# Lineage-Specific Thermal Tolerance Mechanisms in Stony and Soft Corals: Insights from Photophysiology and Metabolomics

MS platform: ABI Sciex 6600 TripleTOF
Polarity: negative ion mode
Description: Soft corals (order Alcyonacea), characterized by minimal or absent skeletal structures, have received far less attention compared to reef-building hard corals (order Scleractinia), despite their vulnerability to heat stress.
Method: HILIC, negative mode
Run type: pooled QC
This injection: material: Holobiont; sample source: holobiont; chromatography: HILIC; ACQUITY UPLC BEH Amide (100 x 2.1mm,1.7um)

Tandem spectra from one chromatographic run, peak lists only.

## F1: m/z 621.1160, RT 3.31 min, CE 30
253.087 68
547.347 100

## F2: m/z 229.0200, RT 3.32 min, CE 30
41.004 95
44.998 60
71.013 100
99.010 30
112.990 63

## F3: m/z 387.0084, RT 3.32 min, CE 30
59.012 51
201.005 100
217.005 28

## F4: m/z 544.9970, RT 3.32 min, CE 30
59.013 17
295.041 100

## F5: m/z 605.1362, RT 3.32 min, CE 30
605.136 100

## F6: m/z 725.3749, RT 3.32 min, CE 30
119.037 8
143.040 6
179.057 10
235.078 7
287.082 5
327.234 91
397.132 100
415.142 44
415.160 13

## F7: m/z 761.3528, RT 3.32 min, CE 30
397.134 29
761.356 100

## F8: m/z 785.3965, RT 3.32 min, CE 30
327.237 21
397.134 100
415.144 32
725.375 19
725.410 4

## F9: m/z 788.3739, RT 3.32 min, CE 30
61.989 100
397.133 33
415.141 33
728.293 22

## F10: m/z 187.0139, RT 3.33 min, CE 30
44.999 100
97.031 73

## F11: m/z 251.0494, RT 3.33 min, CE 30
61.988 100

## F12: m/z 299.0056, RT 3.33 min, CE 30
59.014 97
156.975 8
156.984 29
173.013 100
217.005 34
217.021 9

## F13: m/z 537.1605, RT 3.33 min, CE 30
162.024 100
287.059 27
378.984 16
416.950 37

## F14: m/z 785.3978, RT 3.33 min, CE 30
327.234 47
397.137 100
415.145 41
725.378 25

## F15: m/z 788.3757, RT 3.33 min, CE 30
61.988 100
328.228 19
397.140 7
728.386 19

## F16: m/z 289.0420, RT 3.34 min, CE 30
61.988 48
139.028 19
141.041 100
169.007 4

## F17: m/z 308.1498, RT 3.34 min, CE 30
61.988 100
71.014 54

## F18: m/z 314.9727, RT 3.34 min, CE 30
59.015 16
172.963 27
173.007 27
211.043 30
217.003 61
255.233 100

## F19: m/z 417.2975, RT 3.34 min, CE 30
59.015 46
356.982 71
357.003 100

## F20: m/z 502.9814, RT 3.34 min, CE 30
201.033 100
216.999 95
217.019 17
218.007 35
345.008 33
359.018 22
360.959 22

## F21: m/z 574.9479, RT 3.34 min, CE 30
432.930 57
474.950 100
514.903 62
530.962 42
556.855 22
556.917 43

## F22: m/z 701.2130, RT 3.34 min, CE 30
397.123 17
415.167 54
416.148 12
565.192 7
581.177 35
597.182 7
641.188 100

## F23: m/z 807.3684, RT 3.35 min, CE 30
747.343 100
747.372 86

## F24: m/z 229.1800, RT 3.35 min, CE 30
139.018 100

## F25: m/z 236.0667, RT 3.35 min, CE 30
42.003 11
61.987 100
110.025 34

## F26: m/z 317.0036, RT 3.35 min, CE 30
59.015 43
61.989 11
115.024 9
116.929 9
141.006 32
156.985 14
159.013 100
173.011 36
174.992 16
217.005 40
256.978 9
298.983 9
298.997 9

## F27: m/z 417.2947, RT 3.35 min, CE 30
59.012 17
59.019 78
216.997 17
316.979 100
356.987 42

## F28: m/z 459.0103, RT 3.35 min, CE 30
59.012 17
159.016 52
174.988 8
201.026 23
216.999 64
217.010 9
241.000 5
271.024 11
298.986 11
298.993 42
301.026 100
317.006 77
317.024 11
372.955 87
414.976 13
422.956 20

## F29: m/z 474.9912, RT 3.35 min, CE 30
159.018 12
196.011 19
201.023 9
216.995 10
217.004 71
239.018 41
298.993 46
314.983 35
316.949 18
317.009 100
332.980 78
414.966 27
431.190 14
431.221 41

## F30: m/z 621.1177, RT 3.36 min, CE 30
310.989 5
311.005 3
371.025 32
390.007 9
621.124 100

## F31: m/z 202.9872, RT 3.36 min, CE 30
59.015 100

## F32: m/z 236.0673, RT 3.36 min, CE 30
59.013 71
61.986 100
61.992 55
181.025 31

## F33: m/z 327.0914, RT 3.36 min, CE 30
42.000 9
44.999 44
59.014 18
127.051 15
192.052 18
193.008 23
210.026 100

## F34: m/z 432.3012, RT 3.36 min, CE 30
59.014 9
229.180 100

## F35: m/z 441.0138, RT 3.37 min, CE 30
173.015 7
201.023 17
217.003 100
314.969 5
397.251 32

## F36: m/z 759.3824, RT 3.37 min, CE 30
161.045 5
287.077 5
301.216 27
301.238 5
397.133 100
415.122 6
415.144 19
699.307 6
699.343 14
699.371 13
699.392 11
714.999 11

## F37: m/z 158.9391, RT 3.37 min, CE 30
59.015 100
99.926 8
116.931 43
123.910 13

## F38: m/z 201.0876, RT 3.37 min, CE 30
59.014 100

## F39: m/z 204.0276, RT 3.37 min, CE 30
59.014 100
60.020 38
61.988 38
122.029 9

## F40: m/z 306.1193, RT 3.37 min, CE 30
61.990 52
231.089 100

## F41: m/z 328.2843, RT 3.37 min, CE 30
44.998 100

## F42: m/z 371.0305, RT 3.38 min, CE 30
59.011 29
59.017 14
141.042 100
185.030 76

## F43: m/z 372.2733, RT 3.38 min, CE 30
61.988 30
142.047 7
155.001 14
229.177 100

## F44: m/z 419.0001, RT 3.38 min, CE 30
59.014 100

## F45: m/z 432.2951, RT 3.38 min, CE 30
229.179 100

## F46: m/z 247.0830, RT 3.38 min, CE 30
41.999 100
125.023 69

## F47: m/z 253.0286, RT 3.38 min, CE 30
61.988 63
76.970 8
134.950 41
174.942 100
192.949 12

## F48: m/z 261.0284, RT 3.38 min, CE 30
59.012 26
61.990 65
71.015 10
96.961 100
101.025 19
124.042 21
157.014 31
172.946 16
181.075 33
201.010 57
261.028 99

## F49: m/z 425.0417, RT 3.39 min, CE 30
59.010 4
201.025 91
245.077 100

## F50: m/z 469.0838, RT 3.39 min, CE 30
253.024 100

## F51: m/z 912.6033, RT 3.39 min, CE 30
750.556 1
912.613 100

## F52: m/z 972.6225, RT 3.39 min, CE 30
912.608 100

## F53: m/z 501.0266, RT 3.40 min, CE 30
59.016 13
78.035 6
201.023 5
201.030 30
217.003 100
336.966 6
359.013 55

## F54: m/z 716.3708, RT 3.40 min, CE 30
61.989 100
399.135 7
656.396 4

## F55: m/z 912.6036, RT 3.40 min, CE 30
179.055 3
750.560 2
909.681 1
912.606 100

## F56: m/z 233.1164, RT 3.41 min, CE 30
151.024 100
172.960 78

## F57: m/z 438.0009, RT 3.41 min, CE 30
61.988 14
122.024 25
217.008 23
280.011 100

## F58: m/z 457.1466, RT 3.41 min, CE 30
59.016 10
72.989 22
124.042 11
156.066 43
217.005 100
336.990 12
420.837 19

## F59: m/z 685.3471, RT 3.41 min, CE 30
287.209 42
397.129 61
415.144 100

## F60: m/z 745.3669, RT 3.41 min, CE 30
89.028 7
287.201 21
305.090 5
397.136 100
415.148 19
685.354 16

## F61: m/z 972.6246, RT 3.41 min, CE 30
912.609 100

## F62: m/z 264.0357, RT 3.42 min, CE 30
61.989 6
78.035 100
122.024 93

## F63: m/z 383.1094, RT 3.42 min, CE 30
59.017 18
61.990 65
158.059 44
159.014 89
174.051 16
174.062 16
182.048 32
201.022 17
201.063 100
219.075 35
222.076 35
249.083 37
275.071 39
301.020 41
301.034 41
321.112 42
